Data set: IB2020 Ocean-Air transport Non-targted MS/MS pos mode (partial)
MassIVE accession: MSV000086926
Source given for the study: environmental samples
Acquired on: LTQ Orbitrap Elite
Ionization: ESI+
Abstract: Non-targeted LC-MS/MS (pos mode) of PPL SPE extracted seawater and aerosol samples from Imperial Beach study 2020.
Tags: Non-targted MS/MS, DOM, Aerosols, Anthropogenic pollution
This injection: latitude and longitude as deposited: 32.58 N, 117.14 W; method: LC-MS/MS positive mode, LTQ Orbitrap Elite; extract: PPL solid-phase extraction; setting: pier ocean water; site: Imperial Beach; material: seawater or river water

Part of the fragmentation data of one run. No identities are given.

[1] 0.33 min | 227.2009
<pre>
	59.9106 : 0.01
	100.1115 : 0.08
	167.0709 : 0.02
	167.1070 : 0.01
	180.1461 : 0.01
	199.0750 : 0.02
	199.1109 : 0.01
	209.1158 : 0.01
	209.1643 : 0.09
	227.2007 : 1.00
</pre>

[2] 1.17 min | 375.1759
<pre>
	244.1040 : 0.03
	245.0900 : 0.01
	310.1159 : 0.02
	316.1247 : 0.05
	331.1487 : 0.16
	342.1406 : 0.04
	357.1057 : 0.02
	357.1638 : 0.01
	360.1508 : 0.07
	375.1754 : 1.00
</pre>

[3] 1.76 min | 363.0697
<pre>
	86.0344 : 0.01
	142.9381 : 0.01
	243.1195 : 0.06
	278.1132 : 0.01
	283.1121 : 0.02
	317.1117 : 0.02
	335.1190 : 0.01
	345.1079 : 0.03
	345.1448 : 0.02
	363.0688 : 1.00
</pre>

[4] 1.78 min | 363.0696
<pre>
	86.0344 : 0.02
	243.1198 : 0.06
	278.1122 : 0.02
	283.1129 : 0.02
	301.1162 : 0.02
	317.1112 : 0.04
	319.1289 : 0.02
	345.1079 : 0.07
	345.1451 : 0.03
	363.0695 : 1.00
</pre>

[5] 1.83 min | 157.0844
<pre>
	97.0281 : 0.01
	111.0437 : 0.01
	111.0798 : 0.01
	125.0226 : 0.01
	129.0693 : 0.02
	139.0745 : 0.01
	142.0766 : 0.01
	157.0832 : 1.00
</pre>

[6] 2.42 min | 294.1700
<pre>
	220.0953 : 0.01
	232.0963 : 0.01
	234.0750 : 0.01
	248.0895 : 0.01
	248.1257 : 0.01
	262.1047 : 0.01
	276.0842 : 0.04
	276.1195 : 0.03
	276.1615 : 0.02
	294.1711 : 1.00
</pre>

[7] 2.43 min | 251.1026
<pre>
	140.0728 : 0.04
	189.1027 : 0.03
	207.1133 : 0.02
	215.0815 : 0.03
	215.1176 : 0.20
	219.1129 : 0.03
	233.0921 : 0.59
	233.1278 : 0.43
	234.1119 : 0.04
	251.1033 : 1.00
</pre>

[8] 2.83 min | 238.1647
<pre>
	178.0490 : 0.12
	178.0854 : 0.27
	192.0642 : 0.13
	192.1012 : 0.43
	206.0806 : 1.00
	206.1159 : 0.12
	210.1117 : 0.29
	220.0603 : 0.30
	220.0960 : 0.84
	220.1325 : 0.66
</pre>

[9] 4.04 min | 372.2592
<pre>
	372.1378 : 0.11
	372.1796 : 0.23
	372.2170 : 1.00
	372.2517 : 0.10
</pre>

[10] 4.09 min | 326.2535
<pre>
	170.1167 : 0.91
	266.1393 : 0.79
	276.0876 : 0.58
	276.1222 : 0.61
	290.1395 : 0.60
	294.0951 : 1.00
	298.0671 : 0.44
	303.1703 : 0.39
	308.0613 : 0.54
	308.1873 : 0.80
</pre>

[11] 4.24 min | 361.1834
<pre>
	361.1468 : 0.57
	361.1818 : 1.00
</pre>

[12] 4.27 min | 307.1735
<pre>
	164.0702 : 0.05
	185.1360 : 1.00
	186.1394 : 0.08
	307.1725 : 0.90
</pre>

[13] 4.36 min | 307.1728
<pre>
	185.1359 : 1.00
	186.1395 : 0.05
	307.1724 : 0.99
</pre>

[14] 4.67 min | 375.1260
<pre>
	303.1774 : 0.01
	375.1260 : 1.00
</pre>

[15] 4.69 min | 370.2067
<pre>
	87.0434 : 0.27
	99.0435 : 1.00
	117.0541 : 0.88
	352.1560 : 0.33
	359.9960 : 0.42
</pre>

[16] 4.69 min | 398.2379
<pre>
	71.0021 : 0.05
	75.9523 : 0.03
	94.9427 : 0.03
	106.8987 : 0.03
	156.1470 : 0.03
	182.8414 : 0.03
	197.2493 : 0.03
	205.0107 : 0.03
	338.2032 : 0.07
	398.2321 : 1.00
</pre>

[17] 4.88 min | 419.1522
<pre>
	419.1415 : 0.80
	419.1941 : 1.00
</pre>

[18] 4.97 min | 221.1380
<pre>
	161.0704 : 1.00
	173.0380 : 0.11
	187.0536 : 0.19
	189.0654 : 0.31
	191.0485 : 0.11
	193.0978 : 0.14
	197.0377 : 0.23
	201.0329 : 0.28
	211.0533 : 0.41
	215.0486 : 0.54
</pre>

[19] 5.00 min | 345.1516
<pre>
	273.1664 : 0.02
	345.1512 : 1.00
</pre>

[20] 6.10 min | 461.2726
<pre>
	287.1447 : 0.07
	389.2136 : 1.00
	403.2285 : 0.10
</pre>

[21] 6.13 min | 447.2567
<pre>
	389.2496 : 0.05
	447.2542 : 1.00
</pre>

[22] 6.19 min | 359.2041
<pre>
	287.1825 : 0.01
	359.2028 : 1.00
</pre>

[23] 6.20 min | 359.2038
<pre>
	359.1679 : 0.17
	359.2027 : 1.00
</pre>

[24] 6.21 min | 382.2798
<pre>
	73.0645 : 0.28
	89.0606 : 0.26
	145.0853 : 1.00
	328.1915 : 0.31
	334.1184 : 0.33
	364.1516 : 0.34
	364.1902 : 0.46
</pre>

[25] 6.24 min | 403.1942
<pre>
	270.2046 : 0.01
	331.2077 : 0.02
	403.1895 : 1.00
</pre>

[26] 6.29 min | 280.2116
<pre>
	220.1326 : 0.86
	221.1311 : 0.40
	248.0927 : 0.58
	248.1285 : 0.67
	252.1021 : 1.00
	253.1216 : 0.39
	257.0369 : 0.52
	262.1797 : 0.82
	263.1773 : 0.35
	264.0183 : 0.48
</pre>

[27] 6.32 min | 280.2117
<pre>
	220.0972 : 0.55
	236.0233 : 0.65
	248.0913 : 0.34
	248.1264 : 0.87
	252.1035 : 0.49
	260.0255 : 1.00
	262.1442 : 0.42
	262.1796 : 0.58
	264.0194 : 0.44
	278.0351 : 0.52
</pre>

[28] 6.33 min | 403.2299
<pre>
	256.1890 : 0.01
	257.1923 : 0.01
	403.2319 : 1.00
</pre>

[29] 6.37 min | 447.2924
<pre>
	447.2154 : 0.14
	447.2943 : 1.00
</pre>

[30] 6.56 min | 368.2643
<pre>
	117.0542 : 0.53
	129.9156 : 0.18
	262.1078 : 0.29
	271.3044 : 0.17
	294.1341 : 1.00
	304.1163 : 0.24
	308.1478 : 0.49
	336.1422 : 0.84
	359.9973 : 0.48
	360.9987 : 0.17
</pre>

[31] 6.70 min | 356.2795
<pre>
	355.0535 : 0.38
	355.1061 : 0.16
	356.0524 : 1.00
	356.1107 : 0.36
	356.2191 : 0.17
	356.2556 : 0.61
</pre>

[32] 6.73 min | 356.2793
<pre>
	58.0654 : 0.09
	81.0700 : 0.01
	84.0808 : 0.02
	123.1165 : 0.16
	140.1430 : 0.12
	217.1426 : 0.03
	296.1312 : 0.01
	324.0895 : 0.01
	338.1414 : 0.01
	356.2824 : 1.00
</pre>

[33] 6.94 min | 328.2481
<pre>
	323.9961 : 1.00
</pre>

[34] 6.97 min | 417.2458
<pre>
	345.2241 : 0.04
	346.2277 : 0.01
	417.2493 : 1.00
</pre>

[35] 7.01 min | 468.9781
<pre>
	169.0127 : 0.05
	174.0671 : 0.12
	175.0747 : 0.05
	176.0785 : 0.01
	186.0154 : 0.02
	300.9709 : 0.01
	324.0613 : 0.01
	326.9501 : 0.01
	342.0722 : 0.01
	468.9764 : 1.00
</pre>

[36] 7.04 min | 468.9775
<pre>
	169.0127 : 0.05
	174.0671 : 0.12
	175.0749 : 0.05
	176.0781 : 0.01
	186.0155 : 0.02
	300.9718 : 0.01
	324.0623 : 0.01
	326.9502 : 0.01
	342.0714 : 0.01
	468.9767 : 1.00
</pre>

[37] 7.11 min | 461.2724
<pre>
	389.2510 : 0.01
	461.2776 : 1.00
</pre>

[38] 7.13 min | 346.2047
<pre>
	110.0596 : 0.09
	128.0702 : 0.18
	135.1167 : 0.08
	158.0630 : 0.25
	159.0472 : 0.11
	176.0736 : 0.90
	194.0842 : 1.00
	298.2006 : 0.44
	328.1933 : 0.23
	346.2063 : 0.74
</pre>

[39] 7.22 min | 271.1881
<pre>
	211.0865 : 0.13
	211.1121 : 0.01
	211.1470 : 0.01
	225.1275 : 0.01
	229.1211 : 0.01
	243.0993 : 0.01
	243.1355 : 0.01
	253.1214 : 0.01
	253.1582 : 0.01
	271.1878 : 1.00
</pre>

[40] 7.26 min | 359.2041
<pre>
	116.0706 : 0.01
	240.2316 : 0.04
	280.2265 : 0.04
	285.1129 : 0.01
	298.2367 : 0.03
	299.1667 : 0.01
	327.1608 : 0.01
	341.2803 : 0.02
	342.2642 : 0.01
	359.2039 : 1.00
</pre>

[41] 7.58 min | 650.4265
<pre>
	150.1750 : 0.91
	152.8493 : 0.84
	185.1855 : 0.80
	274.7821 : 0.78
	331.2329 : 0.76
	353.1072 : 0.83
	398.7409 : 0.82
	450.1314 : 0.89
	458.6948 : 1.00
	644.8483 : 0.78
</pre>

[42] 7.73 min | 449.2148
<pre>
	64.9320 : 0.01
	102.1319 : 0.01
	197.0216 : 0.01
	204.0581 : 0.01
	278.8211 : 0.01
	369.2973 : 0.01
	377.4003 : 0.01
	417.1873 : 0.02
	431.9950 : 0.02
	449.2087 : 1.00
</pre>

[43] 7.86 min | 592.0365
<pre>
	258.1244 : 0.26
	260.1214 : 0.05
	354.1365 : 0.07
	372.1476 : 1.00
	374.1447 : 0.41
	411.9802 : 0.04
	429.9899 : 0.05
	454.0710 : 0.06
	574.0244 : 0.06
	592.0344 : 0.38
</pre>

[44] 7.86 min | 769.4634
<pre>
	87.0107 : 0.04
	151.1207 : 0.04
	245.1169 : 0.04
	674.4145 : 0.06
	691.4150 : 0.07
	692.4312 : 0.21
	709.4395 : 0.23
	710.4413 : 0.76
	752.4567 : 0.14
	769.4610 : 1.00
</pre>

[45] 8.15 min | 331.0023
<pre>
	98.9836 : 1.00
	116.9942 : 0.10
	140.0102 : 0.03
	174.9916 : 0.09
	176.9886 : 0.17
</pre>

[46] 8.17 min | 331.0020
<pre>
	271.1712 : 0.71
	313.1775 : 1.00
</pre>

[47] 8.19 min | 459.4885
<pre>
	78.8956 : 0.90
	285.1183 : 1.00
</pre>

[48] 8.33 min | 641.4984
<pre>
	166.0858 : 0.12
	208.0960 : 0.32
	209.0999 : 0.21
	291.1698 : 0.81
	292.1725 : 1.00
	293.1754 : 0.57
	333.1809 : 0.11
	334.1825 : 0.23
	335.1859 : 0.14
	516.2422 : 0.11
</pre>

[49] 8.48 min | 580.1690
<pre>
	156.1013 : 0.29
	264.1963 : 0.04
	344.3152 : 0.12
	388.3401 : 0.09
	402.3579 : 0.09
	446.3823 : 0.11
	458.1532 : 0.51
	476.1639 : 0.93
	562.1550 : 0.20
	580.1674 : 1.00
</pre>

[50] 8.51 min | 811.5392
<pre>
	582.2594 : 0.01
	811.5362 : 1.00
</pre>

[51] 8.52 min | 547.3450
<pre>
	547.3441 : 1.00
</pre>

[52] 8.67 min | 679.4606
<pre>
	679.4587 : 1.00
</pre>

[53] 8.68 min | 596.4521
<pre>
	156.1014 : 0.30
	266.2106 : 0.10
	284.2199 : 0.15
	294.2044 : 0.14
	295.2237 : 0.08
	312.2158 : 0.54
	542.4180 : 0.18
	560.4288 : 0.81
	578.4396 : 1.00
	596.4439 : 0.99
</pre>

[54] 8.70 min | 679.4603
<pre>
	679.4583 : 1.00
</pre>

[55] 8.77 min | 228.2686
<pre>
	213.1273 : 0.01
	228.2681 : 1.00
</pre>

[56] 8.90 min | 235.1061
<pre>
	111.0533 : 0.18
	151.0387 : 0.46
	152.0419 : 0.01
	235.1058 : 1.00
</pre>

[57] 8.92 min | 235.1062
<pre>
	111.0533 : 0.16
	151.0387 : 0.44
	161.1321 : 0.01
	175.1477 : 0.01
	235.1060 : 1.00
</pre>

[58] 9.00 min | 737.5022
<pre>
	737.5009 : 1.00
</pre>

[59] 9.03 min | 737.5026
<pre>
	737.5010 : 1.00
	737.6630 : 0.03
</pre>

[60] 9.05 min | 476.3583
<pre>
	285.2411 : 0.01
	313.2363 : 0.01
	385.2586 : 0.01
	476.3603 : 1.00
</pre>

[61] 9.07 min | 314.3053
<pre>
	118.0859 : 0.05
	314.3051 : 1.00
</pre>

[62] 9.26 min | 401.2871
<pre>
	283.2624 : 0.21
	401.2862 : 1.00
</pre>

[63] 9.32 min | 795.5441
<pre>
	795.5416 : 1.00
	795.6699 : 0.03
	795.7237 : 0.03
</pre>

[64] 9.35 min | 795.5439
<pre>
	795.5414 : 1.00
	795.6691 : 0.03
	795.7238 : 0.03
</pre>

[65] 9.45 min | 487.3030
<pre>
	479.9941 : 1.00
</pre>

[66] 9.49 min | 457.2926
<pre>
	440.0610 : 1.00
</pre>

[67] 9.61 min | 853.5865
<pre>
	95.8687 : 0.01
	853.5839 : 1.00
</pre>

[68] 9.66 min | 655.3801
<pre>
	367.1122 : 0.06
	411.1392 : 0.05
	455.1644 : 0.52
	456.1680 : 0.11
	513.3746 : 0.11
	514.3763 : 0.05
	575.4117 : 0.82
	576.4150 : 0.33
	637.3687 : 0.08
	655.3783 : 1.00
</pre>

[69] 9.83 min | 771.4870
<pre>
	771.4838 : 1.00
	771.6575 : 0.03
</pre>

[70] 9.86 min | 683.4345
<pre>
	683.4321 : 1.00
</pre>

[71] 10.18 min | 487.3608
<pre>
	487.3595 : 1.00
</pre>

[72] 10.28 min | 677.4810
<pre>
	677.4791 : 1.00
</pre>

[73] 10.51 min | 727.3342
<pre>
	184.0726 : 0.10
	466.3126 : 0.03
	478.3459 : 0.02
	496.3624 : 0.04
	611.2858 : 0.07
	622.2687 : 0.05
	639.2794 : 0.08
	695.3036 : 0.26
	696.3062 : 0.05
	727.3278 : 1.00
</pre>

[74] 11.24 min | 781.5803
<pre>
	106.9215 : 0.01
	125.9505 : 0.01
	333.2401 : 0.01
	379.8865 : 0.01
	390.2978 : 0.01
	733.8378 : 0.01
	781.5770 : 1.00
</pre>

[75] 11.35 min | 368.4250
<pre>
	368.0583 : 0.02
	368.1077 : 0.06
	368.4236 : 1.00
</pre>

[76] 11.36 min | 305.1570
<pre>
	304.0845 : 0.01
	304.2055 : 0.01
	304.2994 : 0.01
	305.0396 : 0.10
	305.0905 : 0.13
	305.1560 : 1.00
	305.2215 : 0.03
	305.2772 : 0.03
</pre>

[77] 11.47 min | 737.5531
<pre>
	537.3671 : 0.01
	737.5511 : 1.00
</pre>

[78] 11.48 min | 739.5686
<pre>
	75.9187 : 0.01
	106.0950 : 0.01
	169.8385 : 0.01
	174.1149 : 0.01
	340.3614 : 0.01
	483.3370 : 0.01
	511.3628 : 0.01
	516.0532 : 0.01
	564.4846 : 0.01
	739.5658 : 1.00
</pre>

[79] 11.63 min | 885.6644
<pre>
	104.1071 : 0.01
	192.1231 : 0.01
	548.2318 : 0.01
	549.2333 : 0.01
	558.3729 : 0.02
	559.3781 : 0.01
	608.2501 : 0.01
	631.3256 : 0.01
	632.3315 : 0.01
	885.6611 : 1.00
</pre>

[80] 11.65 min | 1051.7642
<pre>
	103.0570 : 0.01
	283.2617 : 0.02
	390.9268 : 0.01
	447.3938 : 0.01
	594.7596 : 0.01
	602.8984 : 0.01
	624.9854 : 0.01
	849.9796 : 0.01
	940.4576 : 0.01
	1051.7576 : 1.00
</pre>

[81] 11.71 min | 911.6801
<pre>
	150.0251 : 0.01
	247.9119 : 0.01
	311.2916 : 0.01
	524.4566 : 0.01
	631.3201 : 0.03
	657.3314 : 0.02
	802.6150 : 0.01
	856.0059 : 0.01
	862.4055 : 0.01
	911.6805 : 1.00
</pre>

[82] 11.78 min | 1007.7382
<pre>
	231.0796 : 0.01
	289.7375 : 0.01
	305.6829 : 0.01
	507.6154 : 0.01
	575.3318 : 0.01
	687.9713 : 0.01
	735.9946 : 0.01
	889.9880 : 0.01
	921.9061 : 0.01
	1007.7320 : 1.00
</pre>

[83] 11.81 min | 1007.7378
<pre>
	90.0573 : 0.01
	93.8949 : 0.01
	109.9611 : 0.01
	152.8456 : 0.01
	215.8744 : 0.01
	346.8717 : 0.01
	732.7736 : 0.01
	1007.7327 : 1.00
</pre>

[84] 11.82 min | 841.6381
<pre>
	227.2019 : 0.01
	228.2053 : 0.01
	841.6346 : 1.00
</pre>

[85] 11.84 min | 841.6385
<pre>
	227.1999 : 0.04
	228.2030 : 0.02
	229.2060 : 0.01
	841.6348 : 1.00
</pre>

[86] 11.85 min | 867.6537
<pre>
	225.7601 : 0.01
	311.2938 : 0.01
	329.9126 : 0.01
	380.1587 : 0.01
	393.2324 : 0.01
	558.3110 : 0.01
	583.0814 : 0.01
	672.4139 : 0.01
	847.5465 : 0.01
	867.6501 : 1.00
</pre>

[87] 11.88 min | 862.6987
<pre>
	227.1999 : 1.00
	255.2312 : 0.23
	281.2467 : 0.09
	283.2624 : 0.10
	309.2779 : 0.21
	337.3091 : 0.76
</pre>

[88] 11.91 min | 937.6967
<pre>
	177.1226 : 0.01
	202.1356 : 0.01
	354.9290 : 0.01
	375.9155 : 0.01
	482.7724 : 0.01
	573.5582 : 0.01
	659.3556 : 0.02
	806.9050 : 0.01
	902.2404 : 0.01
	937.6932 : 1.00
</pre>

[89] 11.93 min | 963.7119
<pre>
	186.9078 : 0.01
	221.9489 : 0.01
	245.9856 : 0.01
	293.8432 : 0.01
	307.2621 : 0.01
	591.0770 : 0.01
	655.7857 : 0.01
	752.7881 : 0.01
	831.7070 : 0.01
	963.7064 : 1.00
</pre>

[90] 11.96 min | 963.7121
<pre>
	963.7076 : 1.00
</pre>

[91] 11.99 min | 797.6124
<pre>
	104.1065 : 0.01
	797.6094 : 1.00
</pre>

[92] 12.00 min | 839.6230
<pre>
	227.2009 : 0.01
	455.1637 : 0.02
	456.1670 : 0.02
	575.4081 : 0.02
	576.4135 : 0.04
	639.4430 : 0.04
	655.3635 : 0.01
	656.3743 : 0.02
	695.5026 : 0.01
	839.6187 : 1.00
</pre>

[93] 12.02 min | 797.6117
<pre>
	104.1065 : 0.02
	132.1019 : 0.01
	797.6089 : 1.00
</pre>

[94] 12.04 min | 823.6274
<pre>
	104.1062 : 0.01
	385.1742 : 0.01
	823.6240 : 1.00
</pre>

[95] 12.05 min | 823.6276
<pre>
	104.1063 : 0.01
	110.9789 : 0.01
	253.9619 : 0.01
	352.2767 : 0.01
	504.4215 : 0.01
	561.3890 : 0.01
	601.5477 : 0.01
	663.1932 : 0.01
	793.5926 : 0.01
	823.6255 : 1.00
</pre>

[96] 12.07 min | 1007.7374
<pre>
	73.9996 : 0.01
	253.1234 : 0.01
	283.2610 : 0.03
	516.6288 : 0.01
	548.7781 : 0.01
	560.7597 : 0.01
	563.7919 : 0.01
	687.9586 : 0.01
	696.0426 : 0.01
	1007.7328 : 1.00
</pre>

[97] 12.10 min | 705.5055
<pre>
	323.0856 : 0.26
	443.3330 : 0.36
	444.3377 : 0.04
	523.2990 : 1.00
	524.3026 : 0.07
	705.5078 : 0.24
</pre>

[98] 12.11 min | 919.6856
<pre>
	53.0460 : 0.01
	73.9089 : 0.01
	76.0718 : 0.01
	175.9586 : 0.01
	186.0743 : 0.01
	320.0964 : 0.01
	664.8485 : 0.01
	739.9365 : 0.01
	873.0677 : 0.01
	919.6815 : 1.00
</pre>

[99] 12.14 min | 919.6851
<pre>
	919.6810 : 1.00
	919.9088 : 0.03
</pre>

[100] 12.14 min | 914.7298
<pre>
	81.0695 : 0.03
	95.0850 : 0.05
	109.1006 : 0.03
	307.2622 : 0.53
	309.2779 : 1.00
</pre>
